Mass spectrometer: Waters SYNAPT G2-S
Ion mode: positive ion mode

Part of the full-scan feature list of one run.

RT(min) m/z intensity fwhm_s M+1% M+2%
4.43 313.1619 2.7e5 12 - -
4.43 227.0591 4.1e4 12 - -
4.49 283.0501 1.5e4 12 24 -
4.49 198.0340 1.4e4 12 - -
4.49 245.0320 9.3e3 12 - -
4.49 139.0067 9.0e3 12 - -
4.49 243.0311 8.8e3 12 - -
4.57 255.1202 4.9e5 17 10 -
4.57 277.1016 1.7e4 17 - -
4.63 113.9639 7.7e3 227 - -
4.71 690.3215 6.5e3 17 109 -
4.85 313.1620 2.3e4 12 - -
5.10 627.6775 7.1e3 13 123 -
5.32 755.3675 1.8e4 12 55 -
5.32 755.1169 1.2e4 12 123 -
5.38 640.9843 1.4e4 12 91 -
5.79 686.3461 1.9e4 25 - -
5.86 705.8615 7.9e4 21 - -
5.86 730.3642 1.7e4 17 - -
5.86 267.1199 9.3e3 21 - -
5.86 714.6872 8.9e3 17 - -
5.92 712.6901 1.4e5 16 - -
5.92 801.9006 1.2e5 16 - -
5.92 713.3583 3.6e4 21 26 -
5.92 727.0343 2.1e4 13 - -
5.92 801.3980 2.1e4 30 - -
5.92 807.4065 2.0e4 25 - -
5.92 849.4238 1.4e4 16 - -
6.00 705.3579 2.5e5 21 - -
6.00 757.3826 2.5e4 21 - -
6.00 785.5125 1.9e4 21 - -
6.00 803.3959 1.1e4 34 - -
6.00 797.4014 7.1e3 47 - -
6.00 729.3677 7.1e3 39 - -
6.07 843.4177 2.6e4 25 - -
6.07 753.3756 2.4e4 25 - -
6.07 824.4054 1.2e4 27 - -
6.07 817.4151 1.1e4 26 - -
6.07 776.3921 9.6e3 25 - -
6.07 810.4029 8.9e3 48 - -
